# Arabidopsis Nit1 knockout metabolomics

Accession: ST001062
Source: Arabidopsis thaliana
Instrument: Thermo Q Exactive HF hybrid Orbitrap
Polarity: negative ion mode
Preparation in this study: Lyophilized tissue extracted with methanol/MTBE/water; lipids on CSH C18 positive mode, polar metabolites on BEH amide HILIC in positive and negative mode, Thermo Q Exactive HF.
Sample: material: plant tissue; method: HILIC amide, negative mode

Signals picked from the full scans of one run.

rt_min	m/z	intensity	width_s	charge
6.55	546.177	3.1e5	2	1
6.55	99.008	2.3e6	5	-
6.55	255.822	1.8e6	3	-
6.55	153.868	9.1e5	2	-
6.55	259.816	4.8e5	3	-
6.55	172.061	4.4e5	6	-
6.55	193.815	4.3e5	3	-
6.55	179.840	3.6e5	3	-
6.56	285.062	4.6e6	4	1
6.56	257.819	1.7e6	3	-
6.56	205.839	9.3e5	3	-
6.56	207.836	8.2e5	3	-
6.56	155.865	5.1e5	3	-
6.56	310.034	4.2e5	2	-
6.56	274.057	3.6e5	2	-
6.56	215.868	3.1e5	2	-
6.57	351.120	4.3e6	4	1
6.57	96.959	1.5e6	2	-
6.57	111.008	1.2e6	4	-
6.58	100.932	6.9e5	14	-
6.58	354.156	1.1e6	3	1
6.58	572.061	9.7e5	2	-
6.58	496.098	6.8e5	2	1
6.58	132.867	5.7e5	19	-
6.58	717.218	5.5e5	2	1
6.58	115.002	4.9e5	4	-
6.58	320.960	4.7e5	2	-
6.58	245.007	4.0e5	4	-
6.59	128.034	4.0e6	4	-
6.59	123.026	1.6e6	3	-
6.59	226.012	9.3e5	3	1
6.59	123.029	7.5e5	3	-
6.59	371.099	5.9e5	3	-
6.59	548.178	5.2e5	3	1
6.60	134.894	5.0e6	7	-
6.60	263.023	4.7e6	2	1
6.60	208.985	4.4e6	3	1
6.60	129.018	4.2e6	3	-
6.60	164.835	3.0e6	4	-
6.60	427.161	3.0e6	2	1
6.60	223.097	2.8e6	2	1
6.60	471.151	1.7e6	2	1
6.60	228.037	1.6e6	2	-
6.60	609.147	1.6e6	2	1
6.60	179.107	1.6e6	2	1
6.60	136.891	1.5e6	7	-
6.60	250.094	1.5e6	2	-
6.60	145.013	1.5e6	9	-
6.60	175.024	1.4e6	3	1
6.60	85.028	1.3e6	5	-
6.60	317.101	1.2e6	2	-
6.60	273.075	1.2e6	2	-
6.60	215.032	9.8e5	5	-
6.60	219.014	8.9e5	5	-
6.60	185.031	6.9e5	5	-
6.60	158.846	6.8e5	4	-
6.60	563.177	5.7e5	2	-
6.60	135.894	5.7e5	8	-
6.60	181.017	5.7e5	6	-
6.60	369.083	5.5e5	2	-
6.60	164.839	4.8e5	3	-
6.60	645.124	4.7e5	2	1
6.60	84.777	4.6e5	2	-
6.60	96.968	4.6e5	5	-
6.60	214.072	3.9e5	4	-
6.60	133.013	3.9e5	3	-
6.60	275.072	3.9e5	2	-
6.60	217.029	3.9e5	6	-
6.60	245.043	3.2e5	5	-
6.60	192.023	3.2e5	3	-
6.60	236.929	3.1e5	2	-
6.61	195.052	1.3e6	4	-
6.61	367.094	9.7e5	3	-
6.61	92.927	8.6e5	3	-
6.61	147.029	7.7e5	6	-
6.61	183.015	4.4e5	5	-
6.61	139.998	4.1e5	3	-
6.61	226.933	4.1e5	6	-
6.61	179.038	3.9e5	9	-
6.61	156.846	3.8e5	5	-
6.61	103.002	3.4e5	4	-
6.61	252.074	3.2e5	2	-
6.61	130.888	3.1e5	4	-
6.61	373.081	8.0e5	4	1
6.62	80.974	1.1e6	3	-
6.62	82.971	5.0e5	4	-
6.63	220.028	1.5e6	3	-
6.63	375.070	3.2e5	3	-
6.64	191.034	1.7e6	3	1
6.64	163.024	8.9e5	4	-
6.64	72.942	6.7e5	4	-
6.64	362.065	3.9e5	2	-
6.64	129.018	3.9e6	4	1
6.64	92.927	2.5e6	3	-
6.64	112.987	2.2e6	6	1
6.64	94.924	1.7e6	3	-
6.64	117.018	1.4e6	1	-
6.64	196.044	9.9e5	5	1
6.64	87.007	7.6e5	6	-
6.64	354.156	7.5e5	3	1
6.64	353.172	7.3e5	3	-
6.64	70.945	7.0e5	4	-
6.64	441.117	5.9e5	2	-
6.64	551.178	5.2e5	2	-
6.64	731.197	5.0e5	2	1
6.64	255.035	4.0e5	2	-
6.64	341.125	3.9e5	3	-
6.64	389.124	3.4e5	4	-
6.64	154.849	3.3e5	5	-
6.64	274.084	3.1e5	2	-
6.65	158.045	4.5e6	4	-
6.65	208.934	1.5e6	2	-
6.65	176.074	9.4e5	2	-
6.65	204.030	8.6e5	2	-
6.65	210.931	7.8e5	3	-
6.65	182.031	7.7e5	3	-
6.65	190.035	7.4e5	3	1
6.65	277.068	7.0e5	2	-
6.65	132.044	5.4e5	2	-
6.65	355.104	4.9e5	3	-
6.65	313.045	3.7e5	2	-
6.66	111.008	3.2e6	6	-
6.66	71.013	1.9e6	3	-
6.66	289.129	1.4e6	2	-
6.66	183.029	1.1e6	2	-
6.66	109.028	9.6e5	2	-
6.66	369.096	8.7e5	2	-
6.66	172.007	7.7e5	2	-
6.66	120.011	7.0e5	2	-
6.66	335.135	6.0e5	2	-
6.66	188.092	5.8e5	3	-
6.66	252.008	5.8e5	3	-
6.66	338.089	5.3e5	3	-
6.66	83.013	4.4e5	7	-
6.66	403.161	3.9e5	2	-
6.66	366.096	3.6e5	2	-
6.66	317.124	3.3e5	3	-
6.66	189.076	3.2e5	6	-
6.67	117.018	4.9e6	2	1
6.67	191.019	4.7e6	9	-
6.67	221.030	4.1e6	2	1
6.67	100.003	3.6e6	4	-
6.67	345.083	3.1e6	2	1
6.67	317.101	2.0e6	2	1
6.67	72.992	1.9e6	3	-
6.67	149.045	1.8e6	2	-
6.67	91.002	1.8e6	3	-
6.67	259.082	1.5e6	2	-
6.67	85.028	1.3e6	2	-
6.67	408.079	1.2e6	2	1
6.67	775.188	1.0e6	2	-
6.67	214.996	1.0e6	5	-
6.67	101.023	9.9e5	9	-
6.67	535.146	9.2e5	4	1
6.67	233.030	8.9e5	3	-
6.67	341.088	7.4e5	2	-
6.67	155.865	7.1e5	5	-
6.67	540.140	6.7e5	2	-
6.67	219.034	6.6e5	5	-
6.67	230.997	6.5e5	3	-
6.67	548.178	6.2e5	2	1
6.67	447.151	5.3e5	2	-
6.67	161.008	4.7e5	4	-
6.67	216.993	4.5e5	3	-
6.67	312.073	4.4e5	2	-
6.67	378.156	4.4e5	3	-
6.67	231.064	4.3e5	2	-
6.67	166.832	3.8e5	4	-
6.67	245.007	3.8e5	3	-
6.67	457.245	3.7e5	2	-
6.67	311.071	3.7e5	2	-
6.67	319.031	3.6e5	4	-
6.67	517.183	3.4e5	1	-
6.67	245.067	3.4e5	3	-
6.67	426.214	3.3e5	3	-
6.67	73.028	3.2e5	4	-
6.67	163.839	3.2e5	4	-
6.67	317.070	3.2e5	2	-
6.67	303.036	3.1e5	2	-
6.67	89.023	2.2e6	3	-
6.67	257.819	1.5e6	4	-
6.67	255.822	1.5e6	4	-
6.67	71.265	1.3e6	3	-
6.67	108.021	1.0e6	3	-
6.67	71.266	6.7e5	3	-
6.67	507.099	6.3e5	2	-
6.67	259.816	5.7e5	4	-
6.68	631.153	1.6e6	2	1
6.68	152.010	5.4e5	3	-
6.68	263.077	3.7e5	3	-
6.69	348.057	2.5e6	3	1
6.69	480.119	1.8e6	2	1
6.69	72.992	1.6e6	1	-
6.69	445.903	6.5e5	3	-
6.69	231.931	6.0e5	4	-
6.69	203.056	5.3e5	3	-
6.69	447.901	5.0e5	3	-
6.69	143.034	4.8e5	3	-
6.69	625.142	4.4e5	3	-
6.69	477.089	3.9e6	3	1
6.69	227.140	3.8e6	2	1
6.69	91.002	1.8e6	2	-
6.69	152.001	1.0e6	2	-
6.69	241.047	6.8e5	4	-
6.69	205.839	6.8e5	4	-
6.69	207.836	6.0e5	4	-
6.69	459.079	4.8e5	3	-
6.69	444.115	3.9e5	2	1
6.69	208.064	3.3e5	2	-
6.70	337.104	1.1e6	2	-
6.70	201.802	1.1e6	3	-
6.70	358.994	5.7e5	2	-
6.70	193.815	4.9e5	3	-
6.70	181.837	3.1e5	2	-
6.71	108.901	1.3e6	2	-
6.71	72.992	1.3e6	2	-
6.71	110.898	1.1e6	2	-
6.71	135.920	5.2e5	2	-
6.71	112.039	4.1e5	6	-
6.71	321.091	4.0e5	2	-
6.71	386.014	3.2e5	2	-
6.71	353.172	3.1e5	2	-
6.72	133.050	2.7e6	2	1
6.72	91.002	2.0e6	7	1
6.73	197.066	4.7e6	3	1
6.73	118.930	5.7e5	6	-
6.73	463.049	1.2e6	2	1
6.73	130.957	8.8e5	1	-
6.73	219.014	6.3e5	3	-
6.74	377.045	5.7e5	2	-
6.74	253.002	4.2e5	2	-
6.74	170.038	3.3e5	2	-
6.75	124.990	2.9e6	4	1
6.75	203.082	2.2e6	2	1
6.75	287.044	1.3e6	2	1
6.75	129.962	7.5e5	2	-
6.75	327.130	4.9e5	3	1
6.76	233.078	8.6e5	3	1
6.76	248.033	3.5e6	2	1
6.76	143.045	4.8e5	3	-
6.76	415.956	3.5e5	2	1
6.77	128.985	4.8e5	2	-
6.79	61.987	2.2e6	3	-
6.79	129.962	2.1e6	2	-
6.79	378.204	4.7e5	2	1
6.79	739.211	3.6e5	2	1
6.79	453.213	3.3e5	2	1
6.80	130.963	7.7e5	3	-
6.80	343.107	4.8e5	3	1
6.81	128.983	4.2e5	2	-
6.82	128.985	9.3e5	5	-
6.84	61.987	1.5e6	8	-
6.84	128.931	1.4e6	7	-
6.84	339.109	8.3e5	3	1
6.84	377.065	3.8e5	3	-
6.84	403.125	3.7e5	3	1
6.87	128.949	3.4e5	7	-
6.87	129.962	4.0e6	5	-
6.89	478.088	1.2e6	2	1
6.89	468.801	3.9e5	7	-
6.90	130.086	1.3e6	3	-
6.90	562.050	6.3e5	2	1
6.90	214.048	4.1e5	3	-
6.90	91.002	1.4e6	3	-
6.91	548.767	4.9e6	7	1
6.91	129.962	4.5e6	4	-
6.91	632.729	2.2e6	7	1
6.91	384.840	5.8e5	7	-
6.91	800.653	5.6e5	8	1
6.91	552.764	4.5e5	7	-
6.91	74.220	3.5e5	7	-
6.93	466.803	3.1e6	7	-
6.93	550.765	2.3e6	7	-
6.93	214.919	1.7e6	7	-
6.93	716.691	1.1e6	7	-
6.93	718.689	6.5e5	7	1
6.93	802.651	4.3e5	7	-
6.94	465.809	5.5e5	7	-
6.94	300.878	4.6e5	7	-
6.96	385.114	4.3e5	3	1
6.97	352.104	1.1e6	3	1
6.98	449.142	3.3e5	2	1
7.01	158.045	1.2e6	4	-
7.02	61.987	2.0e6	3	-
7.02	99.008	4.3e5	3	-
7.02	112.985	4.1e5	5	-
7.03	181.071	6.8e5	3	1
7.03	119.034	6.2e5	2	-
7.03	327.130	5.5e5	3	1
7.03	351.157	4.4e5	4	1
7.04	219.014	1.1e6	10	1
7.04	277.119	4.9e5	2	1
7.04	389.113	4.7e5	2	1
7.05	61.987	2.1e6	1	-
7.05	129.018	4.8e5	4	-
7.05	119.034	2.0e6	2	1
7.05	341.124	5.9e5	3	1
7.07	130.086	3.8e6	2	1
7.07	61.987	2.2e6	2	-
7.07	351.177	1.0e6	4	1
7.07	214.048	8.5e5	3	1
7.08	266.088	2.7e6	8	1
7.08	158.045	2.6e6	5	-
7.08	220.082	1.6e6	7	-
7.08	101.023	7.8e5	8	-
7.08	145.949	5.3e5	20	-
7.09	351.069	9.2e5	3	1
7.09	345.083	3.1e5	3	1
7.10	61.987	2.5e6	3	-
7.12	75.007	3.1e6	1	-
7.12	61.987	2.3e6	1	-
7.12	89.023	9.4e5	7	-
7.13	330.120	1.5e6	4	1
7.13	352.104	1.3e6	3	1
7.13	99.008	8.2e5	2	1
7.13	327.130	4.3e5	4	-
7.13	100.932	3.2e5	6	-
7.14	189.040	3.0e6	3	1
7.14	61.987	3.5e6	2	-
7.14	128.034	2.4e6	12	-
7.14	196.028	2.4e6	5	1
7.14	71.013	6.5e5	4	-
7.15	296.099	2.2e6	8	1
7.15	249.025	7.2e5	7	1
7.15	113.023	6.2e5	3	-
7.15	158.969	6.1e5	6	-
7.15	175.960	4.6e5	6	-
7.15	341.109	3.3e5	5	1
7.18	340.126	4.0e5	4	1
7.18	224.023	3.3e5	3	-
7.20	210.044	1.0e6	3	1
7.20	269.088	7.7e5	7	1
7.20	216.051	5.6e5	3	1
7.20	466.169	4.5e5	3	1
7.20	329.088	4.5e5	3	1
7.20	321.065	3.1e5	2	-
7.20	91.002	1.9e6	22	-
7.20	112.984	1.1e6	9	-
7.20	99.008	7.7e5	3	1
7.20	267.036	4.6e5	8	1
7.20	131.034	3.9e5	3	-
7.20	111.008	3.3e5	6	-
7.21	469.208	3.9e5	2	1
7.22	113.023	1.9e6	3	-
7.22	71.013	1.5e6	3	-
7.23	128.034	2.6e6	6	-
7.23	464.073	2.4e6	2	1
7.23	100.932	4.9e5	4	-
7.23	548.035	4.5e5	2	1
7.23	357.141	3.1e5	4	1
7.25	87.007	5.2e5	5	-
7.25	85.028	3.9e5	5	-
7.26	119.034	2.4e6	5	-
7.27	215.103	6.2e5	2	-
7.27	100.932	5.5e5	3	-
7.27	162.939	3.9e5	13	-
7.28	259.049	4.7e6	2	1
7.28	78.985	7.6e5	2	-
7.28	85.028	6.6e5	2	-
7.28	154.998	4.1e5	5	-
7.29	155.009	1.1e6	3	1
7.29	209.009	9.2e5	3	1
7.29	111.019	6.7e5	3	-
7.30	148.043	3.7e6	3	-
7.30	340.125	3.0e6	3	1
7.30	128.034	3.0e6	7	-
7.30	174.076	1.8e6	13	-
7.30	327.130	1.5e6	3	1
7.30	223.064	1.4e6	11	1
7.30	99.008	8.9e5	4	-
7.30	239.020	8.3e5	2	1
7.30	116.034	6.9e5	3	-
7.30	227.019	4.6e5	3	1
7.30	344.120	4.2e5	3	1
7.30	369.134	3.7e5	3	1
7.30	74.023	3.6e5	2	-
7.30	98.024	3.4e5	8	-
7.32	128.958	2.8e6	2	-
7.32	91.002	1.9e6	5	-
7.32	95.013	5.8e5	5	-
7.32	146.045	3.2e5	2	-
7.33	85.028	9.5e5	4	-
7.33	201.088	8.2e5	3	-
7.33	100.932	7.9e5	3	-
7.33	428.196	7.9e5	2	1
7.33	219.077	6.2e5	2	-
7.33	248.133	6.0e5	2	-
7.33	399.141	3.6e5	2	-
7.33	384.097	3.6e5	2	-
7.33	403.125	1.3e6	4	1
7.34	128.959	1.9e6	2	-
7.36	385.114	4.8e6	3	1
7.36	248.078	3.2e5	4	-
7.37	176.002	1.1e6	6	-
7.37	344.099	9.6e5	4	1
7.37	100.932	9.5e5	3	-
7.37	231.099	8.3e5	3	-
7.37	125.023	6.5e5	6	-
7.37	469.076	5.4e5	4	1
7.37	356.066	4.5e5	6	-
